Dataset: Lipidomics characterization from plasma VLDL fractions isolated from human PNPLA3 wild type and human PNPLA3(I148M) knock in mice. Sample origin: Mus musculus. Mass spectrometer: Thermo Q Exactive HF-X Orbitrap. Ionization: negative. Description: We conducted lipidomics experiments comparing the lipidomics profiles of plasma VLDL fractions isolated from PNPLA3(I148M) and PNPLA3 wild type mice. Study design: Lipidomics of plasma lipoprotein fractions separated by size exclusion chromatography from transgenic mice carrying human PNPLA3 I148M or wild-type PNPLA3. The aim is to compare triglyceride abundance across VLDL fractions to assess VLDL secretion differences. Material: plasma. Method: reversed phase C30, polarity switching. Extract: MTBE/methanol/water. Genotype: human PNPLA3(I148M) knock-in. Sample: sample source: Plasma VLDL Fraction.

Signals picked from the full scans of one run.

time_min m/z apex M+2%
9.89 231.048 4.9e4 -
9.90 248.826 8.9e4 -
9.90 242.176 6.3e4 -
9.92 224.936 1.4e5 -
9.92 568.893 8.8e4 -
9.92 376.068 8.0e4 -
9.92 212.965 6.6e4 -
9.93 227.028 5.3e4 -
9.95 325.184 5.6e4 -
9.98 230.041 6.9e4 -
9.98 814.602 5.0e4 -
10.00 357.064 5.0e4 -
10.02 582.882 7.1e4 -
10.03 372.114 8.7e4 -
10.03 208.049 5.4e4 -
10.06 415.925 6.9e4 -
10.08 652.829 6.2e4 -
10.09 550.945 8.8e4 -
10.09 346.997 8.3e4 -
10.11 536.864 1.0e5 -
10.11 658.820 5.1e4 -
10.12 242.177 8.6e4 -
10.12 253.145 6.9e4 -
10.12 586.837 4.9e4 -
10.14 311.169 8.7e4 -
10.14 249.214 6.7e4 -
10.15 456.898 5.6e4 -
10.17 267.068 8.8e4 -
10.17 393.944 6.7e4 -
10.18 219.098 6.3e4 -
10.20 243.060 9.3e4 -
10.21 552.942 7.1e4 -
10.21 540.924 6.8e4 -
10.21 301.525 6.0e4 -
10.21 376.068 5.7e4 -
10.23 353.955 9.0e4 -
10.23 500.906 8.9e4 -
10.23 484.955 6.6e4 -
10.24 735.582 5.7e4 -
10.26 236.930 1.5e5 -
10.26 250.980 6.5e4 -
10.27 769.572 1.5e5 -
10.27 756.946 7.9e4 -
10.27 245.989 7.5e4 -
10.29 652.828 7.3e4 -
10.29 230.041 6.3e4 -
10.31 250.161 1.1e5 -
10.31 262.990 9.1e4 -
10.31 249.214 8.6e4 -
10.31 299.098 7.9e4 -
10.31 458.895 7.1e4 -
10.31 403.093 6.4e4 -
10.31 472.936 5.8e4 -
10.33 247.795 8.4e4 -
10.33 384.948 7.4e4 -
10.33 343.124 7.1e4 -
10.34 249.964 9.7e4 -
10.34 582.882 6.8e4 -
10.36 224.936 1.4e5 -
10.36 396.891 5.7e4 -
10.37 248.830 1.1e5 -
10.37 484.955 7.5e4 -
10.37 658.819 6.0e4 -
10.39 357.065 6.2e4 -
10.42 770.962 7.3e4 -
10.42 287.070 5.0e4 -
10.42 576.883 4.9e4 -
10.43 353.955 7.6e4 -
10.45 362.876 8.1e4 -
10.46 219.098 6.8e4 -
10.46 486.952 5.5e4 -
10.46 210.884 5.2e4 -
10.48 346.997 7.9e4 -
10.48 638.812 7.8e4 -
10.48 640.810 6.5e4 -
10.48 212.965 5.7e4 -
10.49 372.128 7.4e4 -
10.49 814.603 6.8e4 -
10.51 243.060 8.9e4 -
10.51 838.948 8.2e4 -
10.51 235.919 6.4e4 -
10.52 550.881 1.0e5 -
10.52 325.184 7.4e4 -
10.54 244.114 1.1e5 -
10.54 552.943 6.4e4 -
10.54 311.169 5.5e4 -
10.55 330.112 7.9e4 -
10.55 764.552 5.9e4 -
10.56 224.938 1.4e5 -
10.56 756.946 8.8e4 -
10.58 848.546 8.5e4 -
10.58 582.909 7.0e4 -
10.58 550.945 6.5e4 -
10.58 262.990 6.0e4 -
10.58 403.093 5.8e4 -
10.59 249.023 1.7e5 -
10.62 212.979 9.0e4 -
10.62 484.955 7.5e4 -
10.62 372.127 6.5e4 -
10.64 248.828 1.0e5 -
10.64 688.958 6.6e4 -
10.64 634.881 5.5e4 -
10.65 311.169 7.5e4 -
10.65 237.076 7.4e4 -
10.67 550.881 9.0e4 -
10.67 353.955 8.8e4 -
10.67 466.945 7.3e4 -
10.67 616.870 6.8e4 -
10.67 346.997 6.0e4 -
10.68 267.068 8.5e4 -
10.68 236.930 8.2e4 -
10.70 230.041 7.8e4 -
10.70 610.842 6.2e4 -
10.71 500.906 7.5e4 -
10.71 582.882 7.3e4 -
10.73 250.981 7.6e4 -
10.73 304.914 7.3e4 -
10.73 586.838 6.2e4 -
10.73 301.525 5.9e4 -
10.74 376.068 6.1e4 -
10.74 424.888 5.9e4 -
10.76 384.948 7.6e4 -
10.77 602.854 6.8e4 -
10.79 640.810 1.1e5 -
10.79 249.117 7.9e4 -
10.79 403.093 5.9e4 -
10.82 224.935 1.2e5 -
10.83 747.618 9.7e4 -
10.83 248.829 9.6e4 -
10.83 294.954 8.4e4 -
10.85 287.069 6.5e4 -
10.86 367.135 9.0e4 -
10.86 726.646 9.0e4 -
10.86 756.945 6.4e4 -
10.87 299.098 1.1e5 -
10.87 249.010 8.1e4 -
10.87 219.098 7.6e4 -
10.87 249.116 7.4e4 -
10.90 325.184 6.1e4 -
10.90 610.843 5.5e4 -
10.92 330.112 9.5e4 -
10.92 875.564 8.1e4 -
10.92 346.997 6.9e4 -
10.92 582.909 6.7e4 -
10.92 235.919 5.8e4 -
10.96 372.114 1.1e5 -
10.96 814.602 7.1e4 -
10.96 458.894 6.1e4 -
10.98 317.097 9.3e4 -
10.98 396.891 5.9e4 -
10.98 376.068 5.7e4 -
10.99 331.973 1.1e5 -
10.99 253.145 7.4e4 -
11.01 735.582 5.4e4 -
11.04 248.830 1.0e5 -
11.04 540.857 7.6e4 -
11.04 230.041 7.1e4 -
11.04 311.169 6.6e4 -
11.04 290.119 6.2e4 -
11.05 838.948 8.0e4 -
11.05 726.646 5.3e4 -
11.07 249.014 8.4e4 -
11.07 466.945 5.9e4 -
11.08 202.918 5.4e4 -
11.08 231.048 5.0e4 -
11.10 484.955 8.8e4 -
11.10 550.945 7.6e4 -
11.11 393.943 9.1e4 -
11.11 249.963 9.0e4 -
11.11 237.076 7.5e4 -
11.13 248.937 1.3e5 -
11.13 362.876 6.9e4 -
11.13 219.098 6.9e4 -
11.13 415.925 5.8e4 -
11.14 396.891 9.4e4 -
11.14 224.939 6.9e4 -
11.14 227.028 4.9e4 -
11.15 245.989 9.3e4 -
11.15 582.909 8.0e4 -
11.17 212.965 5.0e4 -
11.18 262.990 1.0e5 -
11.20 439.416 6.8e4 -
11.20 278.111 6.2e4 -
11.20 472.936 5.9e4 -
11.21 733.551 1.2e5 -
11.21 372.127 7.4e4 -
11.21 455.411 5.7e4 -
11.23 250.160 9.3e4 -
11.23 247.795 9.1e4 -
11.24 343.124 8.8e4 -
11.26 500.907 7.4e4 -
11.26 357.116 7.2e4 -
11.27 514.894 1.6e5 -
11.27 330.112 1.0e5 -
11.27 280.090 6.7e4 -
11.27 253.145 5.1e4 -
11.29 346.997 6.5e4 -
11.30 399.960 6.8e4 -
11.30 443.152 6.2e4 -
11.30 219.098 5.8e4 -
11.32 602.853 7.5e4 -
11.35 610.843 6.8e4 -
11.35 616.869 5.6e4 -
11.36 357.116 8.1e4 -
11.36 288.936 6.1e4 -
11.38 362.876 1.2e5 -
11.38 325.185 8.9e4 -
11.38 248.826 7.5e4 -
11.38 514.921 7.1e4 -
11.39 224.938 1.4e5 -
11.39 362.942 9.5e4 -
11.39 838.948 6.8e4 -
11.41 248.907 1.5e5 -
11.44 466.945 6.2e4 -
11.44 212.965 4.9e4 -
11.45 243.060 7.9e4 -
11.47 857.520 1.7e5 -
11.47 353.955 1.1e5 -
11.47 403.093 8.3e4 -
11.47 550.881 7.8e4 -
11.47 399.960 7.6e4 -
11.47 372.127 5.8e4 -
11.48 452.923 1.2e5 -
11.48 624.859 7.0e4 -
11.48 472.936 5.7e4 -
11.50 550.945 7.9e4 -
11.50 304.914 6.7e4 -
11.50 642.807 6.4e4 -
11.51 311.169 8.1e4 -
11.53 824.546 1.3e5 -
11.53 249.964 9.8e4 -
11.53 838.948 9.6e4 -
11.53 367.135 7.0e4 -
11.54 248.831 1.0e5 -
11.54 219.098 7.7e4 -
11.54 369.103 5.9e4 -
11.56 294.954 1.2e5 -
11.56 278.111 7.4e4 -
11.56 371.902 6.0e4 -
11.57 248.730 1.1e5 -
11.57 357.064 8.2e4 -
11.60 883.535 9.1e4 -
11.60 232.932 8.4e4 -
11.62 249.118 1.0e5 -
11.62 640.810 8.4e4 -
11.62 230.041 6.6e4 -
11.62 658.821 6.0e4 -
11.65 207.931 2.0e5 -
11.65 236.930 1.6e5 -
11.65 303.914 1.2e5 -
11.65 242.177 1.1e5 -
11.65 362.876 1.0e5 -
11.65 235.919 8.0e4 -
11.65 586.838 5.8e4 -
11.66 729.617 6.7e4 -
11.67 299.919 8.9e4 -
11.67 411.385 6.0e4 -
11.67 833.520 5.8e4 -
11.69 245.989 7.6e4 -
11.69 443.151 7.1e4 -
11.70 314.909 1.2e5 -
11.73 726.646 1.1e5 -
11.73 372.127 7.9e4 -
11.75 249.215 9.5e4 -
11.75 735.582 6.5e4 -
11.78 249.010 1.3e5 -
11.78 357.116 7.8e4 -
11.78 642.808 7.1e4 -
11.78 439.417 6.3e4 -
11.79 403.093 8.2e4 -
11.79 287.099 6.9e4 -
11.79 582.882 6.5e4 -
11.81 249.964 8.8e4 -
11.81 610.842 7.5e4 -
11.82 304.914 8.7e4 -
11.82 484.955 7.9e4 -
11.84 814.600 9.1e4 -
11.85 415.925 6.2e4 -
11.87 235.919 6.1e4 -
11.88 735.582 7.4e4 -
11.90 362.876 8.0e4 -
11.90 443.151 7.8e4 -
11.90 290.120 6.8e4 -
11.91 249.010 1.5e5 -
11.91 788.546 9.6e4 -
11.91 357.117 7.1e4 -
11.91 230.041 6.6e4 -
11.92 458.895 5.5e4 -
11.94 225.897 1.1e5 -
11.94 371.901 6.8e4 -
11.95 224.937 1.2e5 -
11.95 642.807 8.5e4 -
11.95 411.385 5.1e4 -
11.97 800.546 1.9e5 -
12.00 353.955 7.8e4 -
12.01 747.613 1.8e5 -
12.01 721.587 1.4e5 -
12.01 362.876 6.5e4 -
12.01 440.890 6.4e4 -
12.03 720.591 1.6e5 -
12.03 248.826 7.9e4 -
12.04 304.914 7.9e4 -
12.04 237.076 7.4e4 -
12.06 235.919 7.0e4 -
12.06 352.854 6.5e4 -
12.06 227.028 5.4e4 -
12.09 732.627 8.9e4 -
12.09 285.909 6.3e4 -
12.10 654.827 1.5e5 -
12.12 552.943 1.1e5 -
12.12 573.892 9.1e4 -
12.12 616.870 8.8e4 -
12.12 576.883 8.5e4 -
12.12 483.443 5.5e4 -
12.12 331.113 5.1e4 -
12.13 618.868 2.0e5 -
12.13 248.932 1.1e5 -
12.13 640.810 9.0e4 -
12.13 550.945 8.8e4 -
12.13 329.158 7.6e4 -
12.13 245.989 7.6e4 -
12.13 200.919 5.8e4 -
12.13 311.048 5.4e4 -
12.14 574.885 1.9e5 -
12.14 815.556 1.0e5 -
12.14 540.924 9.0e4 -
12.14 311.169 8.0e4 -
12.14 590.898 7.0e4 -
12.14 344.091 6.7e4 -
12.16 812.629 1.2e5 -
12.16 652.829 1.2e5 -
12.16 986.537 1.1e5 -
12.16 753.544 9.3e4 -
12.16 399.150 8.8e4 -
12.16 212.641 8.2e4 -
12.16 582.909 7.5e4 -
12.16 610.844 7.3e4 -
12.16 325.184 7.3e4 -
12.16 212.646 7.2e4 -
12.16 700.622 5.5e4 -
12.16 303.914 5.5e4 -
12.17 624.860 9.8e4 -
12.17 315.082 9.1e4 -
12.17 756.945 6.8e4 -
12.17 216.118 5.7e4 -
12.19 536.929 1.6e5 -
12.19 280.090 8.4e4 -
12.20 249.214 1.0e5 -
12.20 372.127 8.7e4 -
12.20 301.525 5.9e4 -
12.22 248.730 1.2e5 -
12.22 727.602 9.4e4 -
12.22 699.619 9.4e4 -
12.22 262.990 9.3e4 -
12.23 590.832 1.6e5 -
12.23 540.833 1.5e5 -
12.23 454.901 1.1e5 -
12.23 483.961 9.2e4 -
12.23 622.797 7.7e4 -
12.23 436.978 6.1e4 -
12.23 239.067 5.7e4 -
12.23 450.993 5.6e4 -
12.25 564.896 1.8e5 -
12.25 570.825 1.6e5 -
12.25 503.907 1.6e5 -
12.25 474.907 1.6e5 -
12.25 600.854 1.2e5 -
12.25 488.862 1.1e5 -
12.25 537.868 1.0e5 -
12.26 517.922 1.8e5 -
12.26 568.892 1.6e5 -
12.26 342.053 1.5e5 -
12.26 528.814 1.4e5 -
12.26 471.943 1.2e5 -
12.26 620.799 1.1e5 -
12.26 358.086 9.7e4 -
12.26 434.981 9.3e4 -
12.26 544.852 8.4e4 -
12.26 488.949 8.1e4 -
12.26 498.971 7.9e4 -
12.26 426.931 6.1e4 -
12.28 534.867 1.9e5 -
12.28 224.934 1.5e5 -
12.28 1025.255 1.5e5 -
12.28 793.630 1.3e5 -
12.28 538.837 1.0e5 -
12.28 209.154 9.1e4 -
12.28 430.070 7.9e4 -
12.28 314.109 7.2e4 -
12.28 237.076 6.7e4 -
12.28 476.904 6.6e4 -
12.29 504.876 1.9e5 -
12.29 508.869 1.8e5 -
12.29 470.913 1.8e5 -
12.29 443.151 1.5e5 -
12.29 455.152 1.4e5 -
12.29 422.937 1.3e5 -
12.29 517.029 1.2e5 -
12.29 602.852 1.1e5 -
12.29 510.891 1.0e5 -
